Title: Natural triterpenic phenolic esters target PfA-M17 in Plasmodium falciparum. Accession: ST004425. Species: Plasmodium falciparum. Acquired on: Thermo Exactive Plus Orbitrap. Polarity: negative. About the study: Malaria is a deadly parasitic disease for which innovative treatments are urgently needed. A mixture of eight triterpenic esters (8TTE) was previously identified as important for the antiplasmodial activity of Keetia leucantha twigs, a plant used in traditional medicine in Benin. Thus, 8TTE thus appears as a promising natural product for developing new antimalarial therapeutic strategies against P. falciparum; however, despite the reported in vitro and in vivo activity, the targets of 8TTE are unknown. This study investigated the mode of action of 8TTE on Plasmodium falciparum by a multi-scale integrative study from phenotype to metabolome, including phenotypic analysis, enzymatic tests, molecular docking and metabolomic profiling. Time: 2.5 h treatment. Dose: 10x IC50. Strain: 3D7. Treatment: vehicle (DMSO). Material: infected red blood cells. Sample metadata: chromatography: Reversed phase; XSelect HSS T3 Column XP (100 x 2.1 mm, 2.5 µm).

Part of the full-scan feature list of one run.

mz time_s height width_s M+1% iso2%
243.061 728 6.1e5 7 9 -
247.118 728 5.9e5 47 - -
121.029 729 2.6e6 6 7 -
232.118 730 3.1e6 49 11 -
260.150 730 2.6e6 29 - -
263.149 730 2.2e6 43 - -
216.160 730 1.9e6 35 12 -
217.107 730 1.9e6 66 - -
230.176 730 1.8e6 46 - -
245.139 730 1.2e6 41 14 -
228.196 730 1.0e6 29 - -
251.051 730 9.0e5 12 10 -
296.183 730 5.9e5 12 14 -
235.118 731 1.6e6 74 - -
194.095 731 9.8e5 41 9 31
279.082 731 8.4e5 11 11 -
234.134 731 7.8e5 29 - -
174.113 731 6.9e5 45 - -
149.062 732 9.9e5 41 - -
358.125 732 8.2e5 12 15 -
474.235 733 2.5e6 6 23 4
158.118 733 2.0e6 40 9 -
373.306 733 8.7e5 39 24 -
269.038 734 7.7e5 6 8 -
472.167 734 6.7e5 9 23 -
115.003 735 5.1e6 2 - -
332.146 735 5.0e6 6 15 1
229.046 735 1.4e6 7 9 -
191.092 735 2.9e6 6 - -
356.103 735 1.1e6 6 17 -
152.071 736 7.6e5 6 8 -
159.010 737 5.6e5 11 - -
215.017 739 2.3e6 9 9 -
274.025 739 9.0e5 6 12 36
275.021 740 3.7e6 6 9 2
289.017 740 2.4e6 6 9 -
243.048 740 1.9e6 9 10 -
267.035 740 1.2e6 5 14 -
147.029 740 2.7e6 2 - -
141.016 742 4.0e6 2 - -
129.019 744 2.7e6 5 5 -
200.165 744 2.6e6 5 - -
149.062 745 7.5e5 43 - -
245.114 746 1.3e6 6 11 -
444.209 747 8.2e5 5 18 -
138.056 747 2.7e6 2 - -
200.165 748 3.4e6 3 - -
289.213 748 1.6e6 30 - -
229.191 748 1.3e6 23 - -
145.050 748 8.3e5 9 - -
317.244 748 6.9e5 21 - -
279.082 748 5.8e5 22 - -
182.045 750 5.1e6 5 10 -
123.032 750 2.0e6 5 6 -
373.306 750 9.6e5 21 21 -
264.048 750 9.1e5 5 - -
234.134 750 6.9e5 40 - -
200.165 751 3.6e6 3 - -
177.076 751 2.8e6 13 - -
194.095 751 7.6e5 22 12 37
141.055 752 1.4e6 12 8 -
474.183 752 7.3e5 6 21 -
200.165 753 3.9e6 2 - -
197.079 753 3.6e6 3 - -
236.023 753 8.4e5 6 8 -
210.149 753 5.4e5 35 15 -
177.022 754 7.1e5 5 - -
177.076 754 3.0e6 3 - -
302.099 754 2.4e6 5 12 -
240.160 754 7.9e5 13 - -
185.043 754 6.0e5 32 - -
273.095 755 5.9e5 13 15 -
152.071 755 8.2e5 5 7 -
161.081 756 5.5e5 12 - -
276.198 757 1.8e6 38 14 5
191.088 757 7.3e5 13 8 -
251.051 758 9.3e5 23 - -
296.183 758 8.8e5 21 - -
191.096 759 5.5e5 20 - -
200.165 760 4.4e6 19 12 -
217.107 760 1.9e6 43 - -
217.002 760 1.1e6 37 - -
223.019 760 6.1e5 32 - -
236.023 760 9.1e5 6 9 -
174.040 762 2.4e6 6 7 -
226.144 762 1.2e6 42 - -
362.120 762 5.9e5 5 14 -
160.025 763 4.3e6 10 5 1
172.097 763 1.5e6 40 - -
159.066 765 9.4e5 36 9 -
343.075 765 8.3e5 6 13 -
523.152 765 7.0e5 4 18 -
177.076 766 3.4e6 25 - -
145.050 766 7.8e5 8 - -
133.014 767 3.4e6 3 - -
227.103 767 5.9e5 6 11 -
245.113 767 1.5e6 6 10 -
131.071 769 6.4e5 26 - -
259.004 769 6.0e5 6 - -
141.017 769 5.2e6 2 - -
257.077 770 6.3e5 5 11 -
261.055 771 7.5e5 5 8 -
243.062 771 2.1e6 5 10 -
341.244 772 6.6e5 37 23 -
145.014 773 2.8e6 2 - -
335.210 773 8.8e5 12 20 32
209.058 774 1.1e6 38 - -
259.129 774 7.1e5 5 14 -
244.191 774 3.9e6 19 14 -
359.254 774 1.3e6 16 21 -
147.066 774 1.0e6 14 7 -
166.996 777 1.8e6 5 5 -
218.139 777 3.6e6 3 - -
376.135 777 2.6e6 5 15 -
232.046 777 2.1e6 6 9 -
313.017 777 9.0e5 4 14 -
349.026 777 6.2e5 6 15 -
218.066 778 2.3e6 3 9 -
174.956 778 1.2e6 33 - -
115.040 778 7.2e5 12 - -
280.131 778 6.3e5 11 15 34
245.077 778 2.0e6 5 11 -
117.055 778 1.5e6 12 6 -
256.191 778 1.0e6 12 16 -
290.160 778 5.9e5 38 16 -
202.108 779 1.3e6 8 - -
390.133 779 8.0e5 5 - -
157.050 780 7.5e5 7 12 -
305.059 781 6.6e5 7 - -
316.114 781 5.8e5 6 - -
141.017 782 1.7e6 3 - -
117.055 782 8.0e5 12 - -
917.218 783 5.4e6 5 78 -
306.066 783 4.5e6 4 24 -
218.139 787 2.7e6 3 - -
633.125 787 1.0e6 11 - -
275.088 788 2.6e6 5 11 -
417.198 788 1.8e6 5 18 2
143.071 788 1.7e6 4 - -
133.014 788 1.0e6 16 5 -
160.025 788 8.5e5 12 7 -
289.221 788 6.4e5 3 - -
554.122 789 1.6e6 6 21 9
228.051 789 6.3e5 5 - -
233.102 791 4.2e6 29 - -
218.139 791 3.0e6 5 - -
143.071 791 2.4e6 6 8 -
202.108 791 1.8e6 11 - -
197.079 791 1.2e6 17 - -
169.048 792 5.6e6 7 7 1
288.217 792 5.4e6 10 16 1
141.017 792 4.1e6 26 - -
173.081 792 4.0e6 29 - -
159.066 792 3.5e6 9 8 -
258.207 792 2.9e6 12 15 -
177.076 792 1.7e6 32 - -
145.050 792 1.3e6 8 7 4
158.082 792 1.1e6 6 7 -
276.198 792 1.0e6 18 13 -
262.129 792 1.0e6 12 12 -
200.165 792 9.6e5 34 - -
238.084 792 9.1e5 9 11 30
187.097 792 8.9e5 5 9 -
112.985 792 7.5e5 9 - -
263.149 792 7.2e5 26 - -
290.160 792 6.6e5 12 14 -
174.956 792 1.7e6 9 - -
219.087 792 5.9e5 27 - -
265.082 793 3.2e6 5 13 -
246.170 793 1.4e6 30 - -
129.019 794 3.3e6 5 - -
218.139 795 3.0e6 18 - -
473.134 795 8.9e5 6 17 -
364.081 796 6.9e5 5 14 -
129.019 797 3.2e6 4 6 -
382.100 797 2.8e6 5 16 -
169.048 797 5.3e6 13 - -
172.097 797 8.6e5 31 - -
191.087 797 8.3e5 3 - -
260.150 797 7.0e5 30 - -
373.172 799 1.0e6 5 18 -
316.150 799 7.7e5 6 18 -
205.035 800 9.8e5 6 9 -
417.162 800 1.6e6 5 18 -
156.102 800 6.1e5 32 - -
229.199 801 3.0e6 14 7 -
161.081 801 4.5e6 10 8 -
290.214 802 2.3e6 16 - -
190.054 803 3.7e6 5 - -
173.009 803 1.4e6 7 7 -
174.956 803 5.1e6 7 - -
193.023 803 9.1e5 8 7 -
111.008 803 5.9e5 7 - -
115.003 804 2.5e6 2 - -
191.023 804 8.1e5 8 - -
217.015 805 7.3e5 10 - -
244.155 806 2.3e6 29 - -
191.015 806 9.6e5 6 7 -
191.024 806 8.2e5 8 - -
115.003 806 4.6e6 5 5 -
231.014 806 1.3e6 4 10 -
192.095 807 2.4e6 12 - -
169.048 807 3.1e6 4 - -
143.071 808 3.8e6 8 8 -
242.212 808 2.5e6 14 16 -
304.176 808 1.4e6 29 15 -
386.015 808 9.2e5 5 9 -
321.054 808 6.2e5 6 24 -
643.115 808 5.9e5 5 24 14
280.131 808 1.0e6 26 - -
232.155 810 1.9e6 4 - -
274.165 810 1.4e6 24 - -
386.032 810 5.5e5 5 - -
429.019 811 9.7e5 6 10 -
390.115 811 5.6e5 6 16 -
450.980 811 5.5e5 6 12 -
435.118 812 7.7e5 5 16 -
131.071 813 3.0e6 5 6 -
230.175 813 1.6e6 22 15 -
248.023 813 1.0e6 6 9 -
443.123 813 6.9e5 5 19 -
228.160 814 7.6e5 10 14 -
288.181 814 5.7e5 32 - -
399.009 814 1.9e6 5 9 3
131.071 815 3.0e6 4 7 -
368.998 815 5.7e6 4 8 3
604.068 815 4.9e6 4 18 -
678.983 815 9.1e5 3 15 -
246.016 815 6.5e5 6 9 -
461.009 815 5.8e5 5 - -
274.980 816 3.9e6 5 6 2
524.980 816 2.1e6 3 9 -
308.977 816 1.6e6 3 - -
377.084 816 1.5e6 6 7 -
751.038 816 1.1e6 3 19 -
377.012 816 7.5e5 4 11 -
905.041 816 5.5e5 3 24 -
202.035 816 2.2e6 5 9 -
210.981 816 1.0e6 5 - -
176.960 817 3.8e6 2 - -
290.967 817 1.6e6 6 - -
544.962 817 9.7e5 4 - -
780.031 817 6.0e5 4 - -
484.941 817 5.5e5 4 - -
741.010 818 5.0e6 4 17 7
690.915 818 2.5e6 4 9 -
866.878 818 6.2e5 3 - -
282.019 818 6.0e5 3 - -
712.876 818 9.8e5 4 - -
916.973 818 9.4e5 5 21 10
466.930 818 7.7e5 5 - -
374.877 818 7.3e5 10 - -
546.941 818 6.5e5 4 - -
536.912 819 5.1e6 5 6 3
897.891 819 5.6e5 3 - -
173.009 819 5.4e6 3 - -
782.036 819 1.2e6 7 27 -
809.910 819 5.4e5 5 - -
614.865 820 3.7e6 8 12 -
534.869 820 7.0e5 8 - -
478.008 820 5.9e5 5 - -
127.585 820 2.3e6 10 - -
168.990 820 2.1e6 2 - -
302.533 820 1.5e6 6 22 -
174.962 820 1.4e6 10 - -
943.385 820 8.5e5 7 28 -
855.404 820 7.7e5 8 - -
651.410 820 6.4e5 11 - -
918.404 820 5.4e5 5 - -
200.952 821 1.9e6 15 - -
966.791 821 1.3e6 5 21 -
827.373 821 9.9e5 7 - -
111.008 821 9.4e5 4 - -
703.348 821 8.1e5 6 - -
915.355 821 7.7e5 7 20 -
264.951 821 5.5e5 6 - -
350.908 822 3.1e6 6 - -
174.961 822 2.7e6 7 - -
246.061 822 2.7e6 2 - -
127.585 822 2.4e6 2 - -
174.973 822 2.2e6 3 - -
174.940 822 1.4e6 3 - -
174.892 822 1.2e6 7 - -
350.933 822 1.0e6 8 - -
810.940 822 6.8e5 5 11 -
350.967 822 6.7e5 3 - -
189.076 822 6.3e5 6 - -
641.321 822 6.3e5 10 - -
791.330 822 6.1e5 8 125 -
350.930 822 2.4e6 8 - -
358.905 822 1.8e6 9 - -
174.951 822 1.8e6 5 - -
986.401 822 1.5e6 6 20 -
201.412 822 1.4e6 10 - -
174.939 822 1.3e6 4 - -
553.339 822 9.0e5 10 - -
350.904 822 6.9e5 7 - -
465.357 822 6.5e5 11 - -
224.023 822 6.4e5 6 - -
168.990 823 4.1e6 4 4 -
344.954 823 2.8e6 5 4 -
918.029 823 2.6e6 6 28 8
649.996 823 1.8e6 6 15 7
810.438 823 1.7e6 6 - -
898.420 823 1.7e6 6 20 -
739.391 823 9.0e5 9 - -
154.998 823 7.9e5 3 - -
898.921 823 7.5e5 6 - -
742.066 823 4.0e6 7 23 7
174.627 823 7.4e5 8 - -
320.977 824 9.4e5 7 8 -
579.794 824 8.8e5 13 - -
302.044 824 1.9e6 11 10 5
154.998 824 1.2e6 5 8 -
348.972 824 8.5e5 9 - -
496.941 824 8.3e5 6 - -
259.056 824 6.6e5 6 - -
343.006 824 5.6e5 5 - -
111.008 825 1.9e6 7 6 -
175.020 825 1.1e6 2 - -
174.972 825 8.1e5 4 - -
289.067 826 1.7e6 6 12 -
129.019 826 8.4e5 7 8 -
228.051 826 1.2e6 6 11 -
174.892 826 9.8e5 3 - -
403.831 827 1.9e6 31 - -
175.019 827 8.5e5 5 - -
173.013 827 6.0e5 5 - -
422.025 827 9.4e5 7 13 -
480.041 827 9.1e5 5 12 -
317.098 828 8.3e5 5 11 -
304.078 828 7.7e5 5 13 -
209.058 828 6.6e5 18 - -
268.131 830 2.4e6 13 12 32
159.066 830 2.2e6 7 8 -
663.084 830 7.0e5 5 23 -
338.988 831 3.2e6 6 - -
514.951 831 1.7e6 6 8 -
196.938 831 9.3e5 16 - -
442.016 831 3.6e6 5 10 2
578.957 831 3.2e6 5 12 4
334.957 831 2.5e6 3 7 -
617.979 831 1.2e6 5 16 -
754.921 831 8.0e5 5 10 -
133.014 831 6.4e5 32 - -
342.938 832 3.6e6 5 5 3
174.952 832 1.9e6 9 - -
274.165 832 1.2e6 59 - -
271.056 832 1.0e6 5 12 -
340.991 832 7.1e5 5 - -
518.902 832 6.9e5 5 - -
136.076 832 6.7e5 6 - -
140.967 834 2.0e6 2 - -
176.925 834 1.4e6 5 - -
352.899 834 9.0e5 7 - -
500.961 834 6.5e5 5 9 -
174.085 834 1.6e6 2 - -
174.973 834 5.9e5 4 - -
624.850 835 2.1e6 6 - -
176.935 835 1.7e6 6 - -
196.923 835 3.4e6 3 - -
274.919 835 2.1e6 6 - -
370.890 835 2.0e6 4 - -
274.927 835 1.0e6 6 - -
196.931 835 6.1e5 5 - -
546.854 835 5.9e5 4 - -
195.926 835 5.8e5 5 - -
174.952 836 3.2e6 6 - -
273.072 836 1.1e6 10 12 -
270.976 836 8.2e5 7 7 -
203.055 836 6.5e5 6 - -
273.927 836 6.3e5 6 - -
272.931 836 5.8e5 9 - -
171.066 836 8.6e5 6 - -
350.911 837 5.9e5 11 - -
174.952 838 2.6e6 3 - -
111.081 838 3.8e6 4 - -
174.960 838 2.3e6 7 - -
347.170 838 2.0e6 6 17 -
154.965 839 7.8e5 5 - -
401.050 839 2.0e6 4 10 5
131.071 839 1.8e6 10 7 -
136.076 839 9.5e5 9 - -
350.931 839 6.2e5 3 - -
558.063 839 5.4e5 6 25 -
141.055 840 1.0e6 7 9 -
208.061 840 8.4e5 5 14 -
479.046 840 7.0e5 6 16 -
111.081 841 4.1e6 3 - -
196.975 841 7.4e5 5 - -
303.083 842 3.1e6 13 - -
299.233 842 5.8e5 10 19 -
372.902 842 1.1e6 12 - -
158.118 843 1.2e6 7 - -
141.017 843 1.1e6 15 - -
111.081 843 5.2e6 3 7 -
156.074 843 4.0e6 4 5 -
548.865 843 8.5e5 10 - -
145.087 844 4.5e6 3 - -
111.081 844 4.3e6 2 8 -
